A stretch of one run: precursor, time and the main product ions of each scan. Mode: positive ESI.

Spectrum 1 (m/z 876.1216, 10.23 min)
263.2337 | 4; 573.4915 | 3; 574.4884 | 15; 575.4937 | 52; 576.5019 | 100; 577.5098 | 95; 578.5134 | 97; 579.5224 | 22; 580.5281 | 15; 599.5005 | 6; 600.5060 | 29; 601.5073 | 81; 602.5148 | 97; 603.5232 | 13; 604.5319 | 17; 840.7398 | 8; 858.7480 | 79; 872.9961 | 4

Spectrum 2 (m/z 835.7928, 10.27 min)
535.4689 | 20; 536.4734 | 35; 537.4858 | 52; 538.4895 | 92; 547.4700 | 7; 548.4741 | 13; 549.4836 | 11; 550.4886 | 25; 552.5075 | 4; 561.4857 | 50; 562.4891 | 100; 563.4988 | 15; 564.5043 | 32; 575.5012 | 39; 576.5052 | 89; 577.5156 | 8; 578.5178 | 22; 589.5157 | 7; 590.5201 | 20; 604.5364 | 3; 818.7320 | 7; 833.0956 | 4

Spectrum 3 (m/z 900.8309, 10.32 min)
339.2875 | 3; 575.4988 | 5; 576.5032 | 5; 577.5135 | 14; 578.5204 | 22; 579.5239 | 21; 599.4991 | 7; 600.5058 | 9; 601.5159 | 100; 602.5211 | 6; 603.5317 | 59; 604.5370 | 4; 605.5374 | 5; 626.5198 | 10; 627.5257 | 17; 865.7551 | 5; 883.7672 | 35; 897.9188 | 3

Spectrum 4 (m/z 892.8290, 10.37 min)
88.1128 | 15; 575.5110 | 1; 576.5132 | 1; 577.4844 | 1; 577.5163 | 1; 579.5208 | 1; 593.5451 | 1; 605.5342 | 1; 827.6656 | 2; 832.7410 | 1; 857.7027 | 2; 857.7446 | 1; 874.8732 | 2; 875.7786 | 2; 875.8309 | 1; 889.8588 | 1; 892.8242 | 100

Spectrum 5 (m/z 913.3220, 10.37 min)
564.5046 | 2; 589.5229 | 4; 590.5239 | 3; 591.5350 | 2; 600.4922 | 2; 602.5208 | 2; 608.8539 | 19; 609.8621 | 22; 610.8699 | 18; 611.8784 | 11; 612.8807 | 9; 613.5173 | 3; 613.8796 | 5; 614.5129 | 3; 614.5427 | 2; 615.5274 | 5; 616.5295 | 6; 617.5464 | 2; 618.5347 | 2; 626.5117 | 2; 627.5274 | 2; 628.5532 | 2; 654.5501 | 1; 895.7666 | 3; 895.8567 | 3; 896.7621 | 10; 910.8964 | 3; 913.3137 | 100

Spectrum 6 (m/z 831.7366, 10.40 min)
184.0752 | 1; 245.2340 | 1; 313.2723 | 2; 501.4660 | 3; 547.4852 | 1; 549.4834 | 7; 549.5352 | 1; 551.5010 | 16; 575.5006 | 27; 577.4928 | 1; 577.5187 | 4; 577.5542 | 1; 603.5278 | 3; 795.7594 | 1; 813.7266 | 2; 813.7616 | 4; 831.7359 | 100

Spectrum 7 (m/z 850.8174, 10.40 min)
549.4814 | 11; 550.4895 | 23; 551.4969 | 47; 552.5044 | 39; 553.5079 | 39; 575.5002 | 20; 576.5042 | 67; 577.5095 | 100; 578.5195 | 16; 579.5221 | 19; 604.5336 | 5; 605.5385 | 8; 833.7428 | 5

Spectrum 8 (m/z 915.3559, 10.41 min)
609.8605 | 10; 610.8690 | 96; 611.8754 | 100; 612.8827 | 62; 613.8865 | 26

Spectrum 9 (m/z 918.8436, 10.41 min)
88.1132 | 3; 612.8831 | 8; 613.8890 | 100; 614.8933 | 65; 615.8923 | 4; 918.8453 | 29

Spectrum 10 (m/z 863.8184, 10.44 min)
550.4859 | 3; 563.5007 | 62; 564.5044 | 100; 565.5159 | 14; 566.5204 | 25; 575.5004 | 15; 576.5040 | 31; 577.5172 | 21; 578.5195 | 43; 589.5170 | 33; 590.5203 | 68; 591.5335 | 6; 592.5345 | 14; 603.5327 | 21; 604.5356 | 48; 846.7587 | 9; 861.0309 | 3

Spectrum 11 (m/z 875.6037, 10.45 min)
263.2356 | 5; 313.2720 | 4; 339.2878 | 3; 551.4993 | 4; 552.5040 | 7; 573.4839 | 5; 574.4880 | 9; 575.4998 | 63; 576.5031 | 89; 577.5146 | 61; 578.5179 | 89; 579.5298 | 4; 580.5334 | 7; 601.5154 | 64; 602.5189 | 100; 603.5320 | 8; 604.5334 | 17; 840.7451 | 8; 858.7587 | 36; 872.9858 | 6

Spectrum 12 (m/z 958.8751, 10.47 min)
88.1129 | 7; 100.1109 | 1; 102.1278 | 14; 563.4930 | 1; 603.5230 | 1; 654.6133 | 1; 955.8146 | 1; 958.8693 | 100

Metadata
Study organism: Homo sapiens
Project: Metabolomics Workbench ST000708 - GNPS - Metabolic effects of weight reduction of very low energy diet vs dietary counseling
